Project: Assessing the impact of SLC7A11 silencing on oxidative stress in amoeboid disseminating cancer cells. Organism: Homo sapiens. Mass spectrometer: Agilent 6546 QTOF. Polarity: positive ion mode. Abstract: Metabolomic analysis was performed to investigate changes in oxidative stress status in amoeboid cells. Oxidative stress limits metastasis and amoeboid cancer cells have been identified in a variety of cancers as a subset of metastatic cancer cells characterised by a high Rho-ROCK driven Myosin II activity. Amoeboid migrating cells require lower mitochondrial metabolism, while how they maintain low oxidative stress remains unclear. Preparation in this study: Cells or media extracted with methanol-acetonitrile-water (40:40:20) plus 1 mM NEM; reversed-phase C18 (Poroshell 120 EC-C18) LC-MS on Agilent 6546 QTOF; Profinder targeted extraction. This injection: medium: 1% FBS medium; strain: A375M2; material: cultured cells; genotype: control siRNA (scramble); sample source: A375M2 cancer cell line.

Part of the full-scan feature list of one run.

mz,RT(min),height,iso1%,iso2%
1024.560,11.09,1.3e4,59,-
970.791,11.09,1.3e4,73,-
1084.704,11.09,1.2e4,-,-
942.339,11.09,1.1e4,-,-
970.635,11.09,1.0e4,-,-
1024.282,11.09,9.9e3,102,-
971.832,11.09,8.4e3,-,-
1014.748,11.09,8.1e3,-,-
1084.823,11.09,7.6e3,-,-
923.105,11.09,6.8e3,-,-
970.688,11.11,1.2e4,-,-
1024.778,11.11,1.1e4,84,-
942.484,11.11,9.6e3,-,-
1025.611,11.11,9.3e3,-,-
879.656,11.11,9.0e3,-,-
942.552,11.11,8.9e3,-,-
1084.772,11.11,8.9e3,-,-
971.900,11.11,8.9e3,95,-
970.848,11.11,8.8e3,-,-
942.406,11.11,8.6e3,-,-
838.465,11.11,8.2e3,-,-
977.477,11.11,8.1e3,-,-
1024.338,11.11,7.9e3,-,-
922.065,11.11,7.8e3,-,-
1025.888,11.11,7.8e3,-,-
1014.668,11.11,7.7e3,-,-
878.339,11.11,6.9e3,-,-
968.577,11.11,6.8e3,-,-
1024.168,11.11,6.7e3,214,-
1014.826,11.12,1.2e4,-,-
1025.840,11.12,1.0e4,-,-
922.260,11.12,9.8e3,-,-
1084.645,11.12,9.3e3,-,-
1084.943,11.12,9.0e3,-,-
970.539,11.12,8.7e3,-,-
972.105,11.12,8.4e3,-,-
1014.901,11.12,8.3e3,-,-
922.116,11.12,7.6e3,-,-
1036.664,11.12,7.6e3,-,-
878.433,11.12,7.6e3,-,-
972.486,11.12,7.2e3,-,-
942.703,11.12,7.2e3,-,-
1034.173,11.12,7.1e3,103,-
922.203,11.14,1.2e4,-,-
942.621,11.14,1.0e4,-,-
1031.728,11.14,8.8e3,-,-
1092.348,11.14,7.9e3,-,-
1034.280,11.14,7.7e3,-,-
979.682,11.14,7.0e3,-,-
972.367,11.14,6.5e3,-,-
1024.225,11.14,6.2e3,164,-
1024.595,11.16,9.0e3,-,-
1031.897,11.16,8.6e3,-,-
1092.421,11.16,7.9e3,-,-
1028.948,11.16,6.6e3,-,-
1031.337,11.16,6.2e3,122,-
1031.209,11.16,6.0e3,-,-
196.916,11.17,8.7e3,-,-
1031.835,11.17,8.6e3,-,-
475.322,11.19,7.2e3,-,-
977.373,11.19,7.1e3,-,-
396.891,11.19,6.7e3,-,-
1024.845,11.19,5.7e3,-,-
304.152,11.21,9.8e3,-,-
1092.537,11.21,5.4e3,-,-
288.178,11.22,1.4e4,-,-
1031.560,11.22,8.3e3,-,-
1024.574,11.22,6.7e3,-,-
1031.884,11.22,6.0e3,-,-
1093.880,11.24,5.5e3,-,-
1084.658,11.26,5.4e3,-,-
120.080,11.27,8.2e3,-,-
928.457,11.29,6.8e3,-,-
977.160,11.29,5.6e3,-,-
977.211,11.29,5.6e3,-,-
353.114,11.31,1.3e4,-,-
980.945,11.31,6.7e3,-,-
1034.221,11.31,6.3e3,-,-
979.481,11.31,5.7e3,-,-
1091.950,11.31,5.7e3,-,-
386.130,11.32,1.3e4,-,-
1159.123,11.34,8.3e3,-,-
1031.389,11.34,7.3e3,-,-
1099.541,11.34,6.4e3,-,-
1099.476,11.34,6.1e3,-,-
1064.781,11.34,6.0e3,-,-
360.199,11.36,2.1e4,-,-
1062.862,11.36,7.5e3,-,-
979.641,11.36,7.0e3,-,-
1159.303,11.36,7.0e3,-,-
1061.117,11.36,6.9e3,-,-
1024.462,11.36,6.8e3,-,-
1062.615,11.36,6.5e3,71,-
1066.608,11.36,6.1e3,-,-
1025.830,11.36,5.8e3,-,-
1157.298,11.36,5.7e3,-,-
943.612,11.36,5.5e3,-,-
352.124,11.37,1.7e4,-,-
146.059,11.37,1.4e4,-,-
132.080,11.37,1.1e4,-,-
1060.944,11.37,8.2e3,-,-
130.064,11.37,7.7e3,-,-
158.083,11.37,7.3e3,-,-
118.064,11.37,7.1e3,-,-
144.080,11.37,6.9e3,-,-
1157.389,11.37,6.5e3,-,-
1157.213,11.37,6.5e3,-,-
943.456,11.37,6.2e3,-,-
1063.025,11.37,6.1e3,-,-
140.949,11.41,1.2e4,-,-
450.808,11.41,1.0e4,-,-
136.930,11.41,9.3e3,-,-
239.965,11.41,8.5e3,-,-
414.838,11.41,6.5e3,-,-
200.928,11.41,5.8e3,-,-
211.025,11.41,5.7e3,-,-
434.842,11.42,1.8e4,-,-
456.824,11.42,1.4e4,-,-
372.869,11.42,1.1e4,-,-
376.891,11.42,9.5e3,-,-
217.043,11.42,8.0e3,-,-
440.858,11.42,7.6e3,-,-
418.876,11.42,7.5e3,-,-
118.927,11.42,6.6e3,-,-
352.932,11.42,6.4e3,-,-
326.867,11.42,6.3e3,-,-
428.826,11.44,2.7e4,-,-
566.842,11.44,1.8e4,-,-
374.902,11.44,1.3e4,-,-
242.915,11.44,1.2e4,-,-
218.888,11.44,1.1e4,-,-
304.885,11.44,1.1e4,-,-
258.880,11.44,1.1e4,-,-
117.930,11.44,9.8e3,-,-
282.891,11.44,8.7e3,-,-
588.821,11.44,8.7e3,-,-
394.850,11.44,7.8e3,-,-
126.935,11.44,7.3e3,-,-
1112.996,11.44,5.8e3,-,-
202.923,11.46,1.2e4,-,-
604.788,11.46,8.8e3,-,-
610.803,11.46,8.4e3,-,-
632.785,11.46,8.1e3,-,-
264.897,11.46,8.0e3,-,-
648.749,11.46,7.0e3,-,-
249.155,11.46,6.9e3,-,-
654.765,11.46,6.3e3,-,-
118.946,11.46,6.2e3,-,-
374.914,11.46,6.1e3,-,-
229.139,11.46,6.0e3,-,-
218.909,11.46,5.8e3,-,-
396.895,11.46,5.7e3,-,-
670.731,11.46,5.4e3,-,-
410.815,11.47,7.0e3,-,-
116.088,11.47,5.9e3,-,-
102.942,11.47,5.4e3,-,-
626.768,11.49,8.6e3,-,-
398.075,11.51,2.6e4,-,-
155.080,11.51,2.3e4,-,-
235.073,11.51,2.2e4,-,-
218.046,11.51,1.5e4,-,-
574.028,11.51,1.4e4,-,-
169.096,11.51,1.3e4,-,-
596.010,11.51,7.3e3,-,-
445.360,11.52,1.9e4,-,-
295.069,11.52,6.2e3,-,-
132.080,11.56,2.2e4,-,-
240.147,11.56,1.7e4,-,-
117.056,11.56,1.1e4,-,-
130.064,11.57,2.3e4,-,-
103.053,11.57,1.8e4,-,-
158.083,11.57,1.8e4,-,-
146.059,11.57,1.5e4,-,-
144.079,11.57,1.1e4,-,-
104.048,11.57,9.9e3,-,-
146.095,11.57,8.1e3,-,-
443.186,11.67,2.8e4,-,-
1031.544,11.69,6.5e3,-,-
990.724,11.71,1.2e4,-,-
1071.446,11.71,8.4e3,-,-
986.317,11.71,7.9e3,-,-
1073.447,11.71,7.9e3,-,-
986.148,11.71,7.8e3,123,-
1075.885,11.71,7.4e3,-,-
998.727,11.71,7.3e3,-,-
1071.778,11.71,7.1e3,-,-
1073.271,11.72,9.6e3,-,-
910.601,11.72,9.5e3,-,-
990.642,11.72,8.8e3,-,-
1075.110,11.72,8.7e3,-,-
993.640,11.72,7.5e3,-,-
912.134,11.72,7.3e3,-,-
1078.077,11.72,6.3e3,-,-
991.902,11.72,6.1e3,-,-
1071.364,11.74,1.1e4,-,-
345.185,11.74,9.6e3,-,-
990.792,11.74,9.6e3,-,-
1071.202,11.74,8.5e3,104,-
1073.361,11.74,7.7e3,-,-
989.029,11.76,7.0e3,-,-
